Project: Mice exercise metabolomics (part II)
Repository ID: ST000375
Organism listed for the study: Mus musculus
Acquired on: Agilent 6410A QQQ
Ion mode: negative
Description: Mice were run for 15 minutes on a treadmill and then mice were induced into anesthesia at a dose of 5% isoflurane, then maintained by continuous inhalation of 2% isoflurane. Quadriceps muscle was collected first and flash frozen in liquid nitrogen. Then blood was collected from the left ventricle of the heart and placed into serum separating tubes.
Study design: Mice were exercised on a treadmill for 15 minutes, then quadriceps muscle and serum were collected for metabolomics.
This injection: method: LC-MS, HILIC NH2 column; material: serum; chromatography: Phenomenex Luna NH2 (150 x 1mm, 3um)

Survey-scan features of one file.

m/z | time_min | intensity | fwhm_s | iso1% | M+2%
968.002 | 8.51 | 9.5e2 | 85 | - | -
195.035 | 8.51 | 9.1e2 | 23 | - | -
288.068 | 8.52 | 7.6e2 | 16 | - | -
227.202 | 8.54 | 1.4e3 | 25 | - | -
199.171 | 8.54 | 9.7e2 | 18 | - | -
330.079 | 8.54 | 9.3e2 | 12 | - | -
332.917 | 8.54 | 9.1e2 | 74 | - | -
347.091 | 8.57 | 7.4e2 | 10 | - | -
388.135 | 8.57 | 7.0e2 | 7 | - | -
326.032 | 8.59 | 6.7e2 | 9 | - | -
160.843 | 8.61 | 1.1e3 | 109 | - | -
241.221 | 8.61 | 8.8e2 | 9 | - | -
356.995 | 8.61 | 8.6e2 | 14 | - | -
136.936 | 8.62 | 8.2e2 | 42 | - | -
284.269 | 8.64 | 8.2e2 | 21 | - | -
162.840 | 8.66 | 1.3e3 | 91 | - | -
176.983 | 8.66 | 6.9e2 | 43 | - | -
235.182 | 8.67 | 1.0e3 | 15 | - | -
259.922 | 8.67 | 7.0e2 | 22 | - | -
330.973 | 8.69 | 9.1e2 | 6 | - | -
326.027 | 8.69 | 8.6e2 | 8 | - | -
331.097 | 8.69 | 7.0e2 | 7 | - | -
250.981 | 8.69 | 6.6e2 | 28 | - | -
330.082 | 8.71 | 1.1e3 | 10 | - | -
257.925 | 8.72 | 8.7e2 | 30 | - | -
262.060 | 8.72 | 8.5e2 | 29 | - | -
129.092 | 8.74 | 9.7e2 | 25 | - | -
327.017 | 8.74 | 7.7e2 | 26 | - | -
234.002 | 8.76 | 7.1e2 | 19 | - | -
141.018 | 8.77 | 2.3e3 | 99 | - | -
345.089 | 8.77 | 1.5e3 | 16 | - | -
314.906 | 8.77 | 1.1e3 | 59 | - | -
336.899 | 8.77 | 1.0e3 | 39 | 33 | -
241.217 | 8.77 | 8.5e2 | 6 | - | -
388.819 | 8.77 | 7.1e2 | 45 | - | -
330.919 | 8.79 | 1.5e3 | 18 | - | -
136.892 | 8.79 | 1.0e3 | 22 | - | -
195.032 | 8.79 | 8.6e2 | 20 | - | -
135.971 | 8.79 | 8.2e2 | 4 | - | -
131.000 | 8.84 | 1.2e3 | 4 | - | -
160.850 | 8.86 | 9.1e2 | 4 | - | -
233.932 | 8.86 | 9.0e2 | 4 | - | -
444.978 | 8.86 | 7.5e2 | 27 | - | -
59.021 | 8.87 | 1.4e3 | 4 | - | -
336.904 | 8.87 | 8.4e2 | 10 | - | -
365.039 | 8.89 | 7.2e2 | 4 | - | -
341.031 | 8.91 | 7.0e2 | 8 | - | -
227.203 | 8.92 | 1.4e3 | 16 | - | -
136.937 | 8.92 | 6.7e2 | 11 | - | -
176.046 | 8.94 | 1.9e3 | 64 | - | -
170.832 | 8.94 | 8.9e2 | 4 | - | -
208.072 | 8.96 | 1.5e3 | 10 | - | -
430.974 | 8.96 | 7.4e2 | 61 | - | -
311.908 | 8.96 | 7.1e2 | 4 | - | -
356.995 | 8.97 | 6.6e2 | 17 | - | -
330.920 | 9.01 | 1.8e3 | 9 | - | -
271.158 | 9.01 | 1.0e3 | 32 | - | -
233.924 | 9.01 | 8.8e2 | 13 | - | -
259.920 | 9.01 | 6.8e2 | 9 | - | -
190.015 | 9.01 | 6.7e2 | 16 | - | -
330.084 | 9.02 | 1.0e3 | 13 | - | -
234.926 | 9.02 | 8.9e2 | 9 | - | -
130.994 | 9.04 | 1.6e3 | 30 | - | -
341.032 | 9.04 | 7.3e2 | 23 | - | -
211.065 | 9.04 | 7.0e2 | 41 | - | -
171.139 | 9.07 | 1.8e3 | 24 | - | -
171.140 | 9.09 | 2.0e3 | 166 | - | -
230.988 | 9.11 | 1.2e3 | 73 | - | -
271.088 | 9.11 | 9.2e2 | 11 | - | -
287.910 | 9.11 | 8.0e2 | 29 | - | -
326.032 | 9.12 | 8.8e2 | 30 | - | -
494.970 | 9.12 | 8.2e2 | 91 | - | -
234.006 | 9.12 | 7.6e2 | 11 | - | -
209.067 | 9.14 | 9.5e2 | 16 | - | -
325.022 | 9.16 | 1.7e3 | 44 | - | -
347.091 | 9.16 | 9.4e2 | 25 | - | -
161.844 | 9.16 | 9.2e2 | 54 | - | -
193.055 | 9.17 | 1.9e3 | 20 | - | -
135.972 | 9.17 | 7.6e2 | 74 | - | -
388.131 | 9.17 | 6.8e2 | 17 | - | -
316.063 | 9.19 | 9.7e2 | 21 | - | -
284.270 | 9.19 | 8.6e2 | 27 | - | -
143.109 | 9.21 | 1.8e3 | 254 | - | -
256.237 | 9.21 | 1.4e3 | 40 | - | -
326.028 | 9.21 | 9.1e2 | 89 | - | -
177.042 | 9.21 | 8.1e2 | 27 | - | -
644.959 | 9.21 | 6.6e2 | 44 | - | -
347.086 | 9.22 | 8.9e2 | 7 | - | -
314.905 | 9.22 | 8.6e2 | 22 | - | -
128.038 | 9.24 | 7.5e2 | 14 | - | -
233.927 | 9.26 | 9.8e2 | 21 | - | -
121.031 | 9.27 | 1.1e3 | 61 | - | -
304.060 | 9.27 | 7.5e2 | 16 | - | -
394.973 | 9.27 | 6.9e2 | 20 | - | -
227.201 | 9.29 | 1.1e3 | 12 | - | -
234.002 | 9.31 | 7.7e2 | 15 | - | -
262.062 | 9.32 | 9.7e2 | 35 | - | -
194.989 | 9.32 | 7.2e2 | 20 | - | -
331.919 | 9.32 | 6.7e2 | 30 | - | -
235.179 | 9.34 | 1.0e3 | 11 | - | -
234.924 | 9.34 | 1.0e3 | 30 | - | -
180.992 | 9.36 | 1.2e3 | 58 | - | -
235.183 | 9.37 | 9.8e2 | 35 | - | -
159.844 | 9.39 | 8.9e2 | 10 | - | -
316.064 | 9.41 | 1.1e3 | 54 | - | -
173.957 | 9.41 | 9.0e2 | 10 | - | -
435.084 | 9.41 | 8.7e2 | 6 | - | -
92.929 | 9.42 | 7.7e2 | 14 | - | -
251.038 | 9.42 | 6.9e2 | 14 | - | -
277.052 | 9.42 | 6.7e2 | 25 | - | -
345.090 | 9.44 | 1.9e3 | 107 | 34 | -
199.805 | 9.44 | 1.5e3 | 41 | - | -
331.104 | 9.44 | 1.1e3 | 73 | - | -
329.094 | 9.44 | 1.1e3 | 28 | - | -
365.033 | 9.46 | 1.4e3 | 21 | - | -
276.934 | 9.46 | 1.1e3 | 20 | - | -
388.133 | 9.46 | 8.0e2 | 24 | - | -
164.839 | 9.46 | 7.4e2 | 22 | - | -
388.823 | 9.46 | 7.0e2 | 29 | - | -
330.081 | 9.49 | 1.3e3 | 48 | - | -
311.911 | 9.49 | 8.4e2 | 16 | - | -
271.089 | 9.49 | 7.8e2 | 13 | - | -
444.980 | 9.49 | 7.5e2 | 21 | - | -
330.973 | 9.51 | 1.1e3 | 30 | - | -
259.922 | 9.51 | 1.0e3 | 36 | - | -
288.069 | 9.51 | 9.1e2 | 47 | - | -
212.930 | 9.51 | 7.2e2 | 25 | - | -
380.976 | 9.51 | 6.8e2 | 63 | - | -
257.925 | 9.52 | 1.6e3 | 17 | - | -
334.150 | 9.52 | 1.2e3 | 21 | - | -
199.171 | 9.52 | 1.1e3 | 71 | - | -
260.920 | 9.52 | 7.7e2 | 22 | - | -
263.056 | 9.54 | 2.2e3 | 103 | - | -
417.071 | 9.54 | 1.1e3 | 42 | - | -
195.035 | 9.54 | 9.2e2 | 45 | - | -
356.997 | 9.54 | 8.2e2 | 28 | - | -
177.039 | 9.54 | 8.0e2 | 8 | - | -
211.932 | 9.54 | 6.7e2 | 8 | - | -
336.899 | 9.56 | 1.2e3 | 11 | - | -
347.090 | 9.57 | 9.9e2 | 54 | - | -
233.926 | 9.62 | 1.1e3 | 23 | - | -
211.063 | 9.62 | 6.8e2 | 16 | - | -
136.893 | 9.64 | 1.5e3 | 112 | - | -
444.975 | 9.64 | 7.1e2 | 35 | - | -
193.055 | 9.66 | 2.0e3 | 58 | - | -
235.183 | 9.66 | 9.0e2 | 6 | - | -
209.068 | 9.66 | 8.6e2 | 18 | - | -
287.916 | 9.69 | 8.3e2 | 11 | - | -
208.072 | 9.71 | 1.4e3 | 63 | - | -
129.093 | 9.71 | 1.1e3 | 75 | - | -
262.064 | 9.72 | 7.8e2 | 23 | - | -
234.925 | 9.74 | 1.2e3 | 44 | - | -
271.086 | 9.74 | 9.9e2 | 51 | - | -
334.148 | 9.74 | 8.9e2 | 21 | - | -
115.077 | 9.77 | 1.8e3 | 110 | - | -
227.202 | 9.77 | 1.2e3 | 110 | - | -
372.138 | 9.77 | 6.9e2 | 16 | - | -
195.034 | 9.79 | 1.0e3 | 74 | - | -
194.987 | 9.79 | 7.4e2 | 20 | - | -
211.934 | 9.81 | 6.7e2 | 14 | - | -
329.097 | 9.82 | 9.2e2 | 8 | - | -
174.958 | 9.82 | 7.2e2 | 56 | - | -
329.091 | 9.86 | 7.7e2 | 16 | - | -
256.241 | 9.87 | 1.2e3 | 7 | - | -
209.069 | 9.87 | 9.0e2 | 15 | - | -
327.020 | 9.87 | 8.7e2 | 20 | - | -
394.976 | 9.87 | 8.2e2 | 19 | - | -
280.981 | 9.91 | 7.7e2 | 10 | - | -
968.003 | 9.91 | 7.5e2 | 145 | - | -
159.846 | 9.92 | 7.2e2 | 45 | - | -
164.839 | 9.92 | 6.6e2 | 7 | - | -
170.836 | 9.94 | 8.9e2 | 18 | - | -
417.071 | 9.96 | 1.0e3 | 11 | - | -
336.896 | 9.96 | 9.5e2 | 17 | 30 | -
297.029 | 9.96 | 6.9e2 | 9 | - | -
287.911 | 9.97 | 8.3e2 | 6 | - | -
333.106 | 9.97 | 6.6e2 | 18 | - | -
325.024 | 10.01 | 1.5e3 | 11 | - | -
288.070 | 10.01 | 9.9e2 | 36 | - | -
209.935 | 10.02 | 1.5e3 | 97 | - | -
129.091 | 10.02 | 1.1e3 | 12 | - | -
314.907 | 10.02 | 1.0e3 | 73 | - | -
330.977 | 10.06 | 8.7e2 | 44 | - | -
280.982 | 10.11 | 8.6e2 | 9 | - | -
329.095 | 10.12 | 8.8e2 | 37 | - | -
365.030 | 10.12 | 7.3e2 | 28 | - | -
199.808 | 10.14 | 1.6e3 | 17 | - | -
331.106 | 10.14 | 9.9e2 | 8 | - | -
271.159 | 10.14 | 9.6e2 | 29 | - | -
235.183 | 10.14 | 8.9e2 | 37 | - | -
417.073 | 10.16 | 1.1e3 | 61 | - | -
209.070 | 10.16 | 7.6e2 | 4 | - | -
336.902 | 10.17 | 7.8e2 | 13 | - | -
164.840 | 10.17 | 6.9e2 | 9 | - | -
263.053 | 10.19 | 1.5e3 | 8 | - | -
330.083 | 10.19 | 1.0e3 | 29 | - | -
417.077 | 10.19 | 9.8e2 | 14 | - | -
257.925 | 10.21 | 7.7e2 | 15 | - | -
250.982 | 10.22 | 8.8e2 | 17 | - | -
380.978 | 10.22 | 6.7e2 | 29 | - | -
